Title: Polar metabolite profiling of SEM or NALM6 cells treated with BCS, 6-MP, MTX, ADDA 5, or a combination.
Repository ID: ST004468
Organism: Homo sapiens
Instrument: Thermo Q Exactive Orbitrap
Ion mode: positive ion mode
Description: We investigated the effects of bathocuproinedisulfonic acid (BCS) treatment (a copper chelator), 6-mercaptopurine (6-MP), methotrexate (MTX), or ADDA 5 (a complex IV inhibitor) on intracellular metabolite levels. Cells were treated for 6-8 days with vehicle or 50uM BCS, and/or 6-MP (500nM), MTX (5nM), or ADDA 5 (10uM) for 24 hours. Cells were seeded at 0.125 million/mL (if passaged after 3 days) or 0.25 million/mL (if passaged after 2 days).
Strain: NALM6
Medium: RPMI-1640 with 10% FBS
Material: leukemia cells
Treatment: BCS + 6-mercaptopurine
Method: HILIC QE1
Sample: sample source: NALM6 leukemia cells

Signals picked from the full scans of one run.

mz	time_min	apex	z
135.101	10.07	5.4e4	-
387.103	10.07	4.7e4	-
334.076	10.10	4.2e5	-
333.092	10.10	3.1e5	-
274.055	10.10	3.0e5	-
584.088	10.10	2.6e5	-
476.033	10.10	2.3e5	-
165.051	10.10	2.1e5	-
303.047	10.10	1.8e5	-
200.040	10.10	1.2e5	-
252.071	10.10	1.1e5	-
452.103	10.10	9.6e4	-
554.012	10.10	7.7e4	-
268.066	10.10	7.4e4	-
406.097	10.10	7.2e4	-
311.108	10.10	6.2e4	-
315.081	10.10	6.0e4	-
479.114	10.10	5.8e4	-
157.097	10.10	5.2e4	-
459.987	10.10	5.1e4	-
422.035	10.13	2.7e5	-
529.985	10.13	2.1e5	-
437.091	10.13	1.9e5	-
561.922	10.13	1.1e5	-
316.066	10.13	1.0e5	-
602.949	10.13	8.1e4	-
337.031	10.13	7.0e4	-
426.991	10.13	6.3e4	-
445.177	10.13	6.2e4	-
431.093	10.13	5.8e4	-
461.103	10.13	5.6e4	-
151.050	10.13	5.4e4	-
188.055	10.13	5.0e4	-
116.107	10.13	5.0e4	-
317.061	10.15	3.8e5	-
570.998	10.15	1.8e5	-
407.129	10.15	1.7e5	-
737.994	10.15	1.2e5	-
419.113	10.15	9.5e4	-
356.167	10.15	6.6e4	-
112.075	10.15	6.4e4	-
233.065	10.15	6.0e4	-
322.094	10.15	5.8e4	-
415.008	10.15	4.4e4	-
364.065	10.18	5.3e5	-
529.970	10.18	2.2e5	-
152.056	10.18	1.5e5	-
207.061	10.18	1.3e5	-
219.977	10.18	1.0e5	-
311.054	10.18	1.0e5	-
229.081	10.18	6.8e4	-
241.066	10.18	5.8e4	-
227.066	10.18	5.6e4	-
136.062	10.21	9.2e5	-
335.071	10.21	3.6e5	-
428.036	10.21	2.3e5	-
195.977	10.21	2.1e5	-
348.070	10.21	1.9e5	-
178.950	10.21	1.8e5	-
200.932	10.21	1.2e5	-
166.108	10.21	6.8e4	-
109.076	10.21	6.8e4	-
245.040	10.21	5.6e4	-
197.001	10.21	5.3e4	-
403.145	10.24	2.0e5	-
355.098	10.24	1.2e5	-
150.026	10.24	5.3e4	-
118.065	10.24	4.6e4	-
680.479	10.24	4.1e4	-
159.040	10.29	5.1e5	-
359.069	10.29	3.1e5	-
88.039	10.29	1.8e5	-
116.034	10.29	1.1e5	-
272.076	10.29	1.0e5	-
382.109	10.29	8.1e4	-
221.014	10.29	6.7e4	-
353.019	10.29	6.3e4	-
209.003	10.29	6.1e4	-
147.091	10.29	5.8e4	-
261.037	10.29	5.7e4	-
333.057	10.29	5.6e4	-
135.101	10.29	5.6e4	-
429.037	10.32	5.6e4	-
164.082	10.32	4.3e4	-
335.058	10.34	8.3e4	-
569.009	10.34	7.5e4	-
159.149	10.34	4.4e4	-
206.044	10.34	3.3e4	-
362.119	10.37	9.4e5	1
247.056	10.37	7.7e5	1
375.114	10.37	4.9e5	-
391.044	10.37	2.2e5	-
251.087	10.37	1.9e5	-
370.097	10.37	1.6e5	-
334.088	10.37	1.4e5	-
289.066	10.37	9.8e4	-
280.114	10.37	7.6e4	-
269.038	10.37	7.5e4	-
283.018	10.37	7.5e4	-
168.029	10.37	7.3e4	-
497.124	10.37	6.9e4	-
342.081	10.37	6.0e4	-
376.098	10.37	6.0e4	-
480.098	10.37	5.9e4	-
181.990	10.37	5.9e4	-
243.074	10.37	5.6e4	-
238.082	10.37	5.2e4	-
394.109	10.37	5.2e4	-
393.290	10.37	5.1e4	-
308.061	10.37	4.6e4	-
356.082	10.37	4.6e4	-
307.066	10.40	8.8e4	-
482.997	10.40	8.4e4	-
169.097	10.40	8.0e4	-
156.138	10.40	5.5e4	-
234.077	10.40	5.1e4	-
537.191	10.40	4.7e4	-
181.008	10.43	3.3e5	-
116.107	10.43	5.1e4	-
72.081	10.43	4.3e4	-
277.103	10.45	4.4e5	-
124.082	10.45	3.0e5	-
365.069	10.45	1.8e5	-
360.113	10.45	1.5e5	-
361.087	10.45	1.3e5	-
190.050	10.45	1.3e5	-
139.086	10.45	9.7e4	-
387.064	10.45	9.2e4	-
329.045	10.45	6.3e4	-
548.228	10.45	5.2e4	-
467.114	10.45	4.9e4	-
363.053	10.45	4.8e4	-
237.196	10.45	4.1e4	-
439.223	10.45	4.0e4	-
156.029	10.48	1.1e5	-
328.077	10.48	7.0e4	-
262.056	10.48	6.8e4	-
495.109	10.48	6.1e4	-
213.159	10.48	5.7e4	-
196.982	10.48	5.1e4	-
234.148	10.48	4.9e4	-
348.055	10.48	4.5e4	-
172.141	10.48	4.5e4	-
330.029	10.48	4.2e4	-
141.029	10.48	3.5e4	-
344.060	10.51	5.6e4	-
384.077	10.51	4.3e4	-
170.081	10.51	4.1e4	-
513.119	10.53	9.6e4	-
183.040	10.53	8.4e4	-
388.048	10.53	6.4e4	-
432.076	10.53	3.4e4	-
242.641	10.56	2.9e5	2
451.119	10.56	2.5e5	-
118.079	10.56	2.2e5	-
251.027	10.56	1.3e5	-
379.098	10.56	8.5e4	-
110.071	10.56	8.1e4	-
290.145	10.56	7.7e4	-
452.246	10.56	6.4e4	-
143.039	10.56	5.9e4	-
433.108	10.56	5.3e4	-
176.139	10.56	4.7e4	-
254.121	10.56	4.7e4	-
330.336	10.56	4.6e4	-
185.165	10.56	3.3e4	-
366.066	10.59	1.1e5	-
484.276	10.59	8.1e4	-
158.165	10.59	4.5e4	-
156.076	10.62	9.0e5	-
229.045	10.62	7.1e5	1
441.079	10.62	1.0e5	-
522.251	10.62	4.6e4	-
446.034	10.62	4.4e4	-
238.089	10.62	4.4e4	-
345.056	10.62	4.0e4	-
278.121	10.62	3.0e4	-
347.072	10.64	7.1e5	-
346.087	10.64	6.8e5	1
206.113	10.64	5.2e5	1
155.081	10.64	5.0e5	1
124.082	10.64	3.1e5	-
189.050	10.64	1.0e5	-
172.108	10.64	8.4e4	-
404.025	10.64	7.5e4	-
162.039	10.64	4.7e4	-
618.198	10.64	4.4e4	-
452.122	10.64	4.2e4	-
182.045	10.64	3.7e4	-
498.108	10.64	3.5e4	-
275.050	10.67	6.2e4	-
474.085	10.67	4.6e4	-
268.129	10.67	3.8e4	-
126.066	10.70	5.7e4	-
221.055	10.70	4.2e4	-
249.071	10.70	4.2e4	-
761.586	10.70	3.6e4	-
216.050	10.72	2.8e5	-
383.093	10.72	1.7e5	-
377.082	10.72	1.6e5	-
260.040	10.72	1.5e5	-
314.108	10.72	1.2e5	-
206.077	10.72	8.3e4	-
453.027	10.72	7.1e4	-
268.066	10.72	6.7e4	-
354.227	10.72	5.6e4	-
475.083	10.72	5.0e4	-
437.091	10.72	4.9e4	-
301.066	10.72	4.9e4	-
312.126	10.72	4.8e4	-
507.260	10.72	4.3e4	-
140.070	10.72	4.2e4	-
189.196	10.72	4.2e4	-
99.055	10.72	4.0e4	-
369.054	10.72	3.5e4	-
365.082	10.75	7.0e5	1
344.108	10.75	2.4e5	1
446.093	10.75	2.4e5	-
386.080	10.75	2.2e5	-
174.997	10.75	1.8e5	-
147.028	10.75	1.4e5	-
231.061	10.75	1.2e5	-
302.098	10.75	1.1e5	-
211.019	10.75	1.1e5	-
443.094	10.75	9.9e4	-
238.038	10.75	8.6e4	-
255.008	10.75	8.5e4	-
444.078	10.75	8.3e4	-
336.092	10.75	7.9e4	-
445.097	10.75	6.6e4	-
445.039	10.75	4.6e4	-
525.280	10.75	4.6e4	-
258.060	10.75	4.4e4	-
165.029	10.75	4.3e4	-
190.107	10.75	4.2e4	-
190.034	10.78	4.1e5	-
208.045	10.78	2.8e5	-
537.038	10.78	2.7e5	1
100.063	10.78	2.6e5	-
469.130	10.78	1.0e5	-
477.001	10.78	8.2e4	-
434.092	10.78	7.4e4	-
360.053	10.78	7.2e4	-
246.001	10.78	6.9e4	-
416.081	10.78	6.4e4	-
329.060	10.78	5.1e4	-
179.045	10.78	4.4e4	-
189.087	10.78	4.4e4	-
354.102	10.78	3.8e4	-
240.050	10.81	2.2e5	-
139.988	10.81	2.1e5	-
598.000	10.81	1.8e5	1
181.014	10.81	1.3e5	-
443.052	10.81	1.0e5	-
197.001	10.81	9.4e4	-
349.017	10.81	6.9e4	-
141.983	10.81	6.9e4	-
255.977	10.81	6.7e4	-
88.112	10.81	5.3e4	-
307.990	10.81	5.2e4	-
323.045	10.81	5.1e4	-
502.000	10.81	3.9e4	-
209.055	10.81	3.6e4	-
228.975	10.83	3.8e5	-
200.040	10.83	8.7e4	-
315.067	10.83	7.9e4	-
706.082	10.83	6.1e4	-
194.030	10.83	6.0e4	-
183.010	10.83	5.8e4	-
256.985	10.83	5.2e4	-
117.959	10.83	5.1e4	-
188.055	10.83	3.9e4	-
170.081	10.83	3.4e4	-
154.990	10.86	8.3e5	1
158.986	10.86	2.8e5	-
196.016	10.86	2.3e5	-
244.045	10.86	1.9e5	-
198.017	10.86	1.8e5	-
113.963	10.86	1.7e5	-
124.041	10.86	8.5e4	-
160.983	10.86	3.8e4	-
301.991	10.86	3.3e4	-
225.071	10.89	3.4e5	-
199.015	10.89	2.4e5	-
157.988	10.89	1.8e5	-
182.077	10.89	1.6e5	-
230.970	10.89	1.2e5	-
115.964	10.89	1.1e5	-
200.012	10.89	8.5e4	-
274.040	10.89	7.4e4	-
344.991	10.89	5.9e4	-
305.990	10.89	4.3e4	-
238.082	10.89	3.8e4	-
178.159	10.89	3.4e4	-
123.040	10.92	8.4e5	1
307.077	10.92	7.5e5	1
247.056	10.92	7.2e5	1
195.025	10.92	6.6e5	1
226.975	10.92	3.0e5	-
270.001	10.92	3.0e5	-
95.060	10.92	3.0e5	-
236.051	10.92	2.5e5	-
213.035	10.92	2.2e5	-
141.051	10.92	2.0e5	-
338.071	10.92	1.5e5	-
169.977	10.92	1.5e5	-
271.997	10.92	1.2e5	-
229.973	10.92	1.1e5	-
211.002	10.92	7.9e4	-
254.062	10.92	7.1e4	-
152.995	10.92	6.5e4	-
157.080	10.92	6.0e4	-
465.033	10.92	5.3e4	-
618.073	10.92	5.2e4	-
193.008	10.92	5.1e4	-
237.196	10.92	4.6e4	-
72.081	10.92	4.5e4	-
102.091	10.92	4.3e4	-
263.051	10.92	4.3e4	-
153.993	10.92	4.3e4	-
233.065	10.92	4.3e4	-
238.049	10.92	4.0e4	-
215.033	10.92	3.8e4	-
156.138	10.92	3.5e4	-
313.118	10.92	3.5e4	-
166.064	10.94	1.4e5	-
112.087	10.94	1.1e5	-
82.014	10.94	7.7e4	-
617.947	10.94	7.4e4	-
380.093	10.94	6.3e4	-
268.001	10.94	5.4e4	-
412.389	10.94	5.3e4	-
252.029	10.94	5.3e4	-
128.070	10.94	4.6e4	-
367.005	10.94	4.3e4	-
269.038	10.94	4.2e4	-
227.183	10.94	4.0e4	-
264.082	10.94	4.0e4	-
212.164	10.94	3.4e4	-
229.199	10.97	4.3e4	-
217.007	10.97	3.8e4	-
250.118	10.97	3.7e4	-
265.975	10.97	3.5e4	-
265.066	11.00	1.1e5	-
333.056	11.00	4.8e4	-
266.134	11.00	4.6e4	-
147.080	11.00	3.0e4	-
268.129	11.02	4.0e4	-
248.957	11.02	3.8e4	-
445.382	11.02	3.6e4	-
302.245	11.02	3.2e4	-
590.089	11.05	8.0e4	-
158.117	11.05	4.3e4	-
292.150	11.05	3.4e4	-
505.079	11.05	3.0e4	-
319.065	11.08	7.5e4	-
617.822	11.08	5.6e4	-
467.114	11.08	4.8e4	-
454.096	11.11	1.3e5	-
277.103	11.11	5.1e4	-
452.246	11.11	4.0e4	-
198.185	11.11	2.9e4	-
154.097	11.13	1.8e5	-
117.113	11.13	3.4e4	-
485.219	11.13	3.1e4	-
126.055	11.16	1.7e5	-
203.150	11.16	1.3e5	-
202.118	11.16	7.1e4	-
173.201	11.16	5.6e4	-
621.694	11.16	5.5e4	-
374.362	11.16	4.5e4	-
192.076	11.16	3.6e4	-
421.335	11.16	3.3e4	-
115.039	11.16	3.1e4	-
337.135	11.16	3.1e4	-
140.070	11.16	3.0e4	-
164.143	11.16	2.9e4	-
180.078	11.16	2.9e4	-
136.087	11.16	2.8e4	-
200.128	11.16	2.7e4	-
145.133	11.16	2.7e4	-
710.220	11.19	1.4e5	-
503.230	11.19	6.5e4	-
157.097	11.19	4.5e4	-
451.119	11.19	3.7e4	-
142.938	11.19	3.7e4	-
112.095	11.19	3.7e4	-
680.478	11.19	3.6e4	-
194.045	11.19	3.2e4	-
168.029	11.19	3.0e4	-
278.120	11.19	2.9e4	-
371.171	11.19	2.7e4	-
176.103	11.22	2.6e5	-
263.087	11.22	1.9e5	-
190.118	11.22	1.2e5	-
245.077	11.22	1.0e5	-
621.443	11.22	7.3e4	-
97.028	11.22	7.1e4	-
828.589	11.22	5.3e4	-
618.072	11.22	4.9e4	-
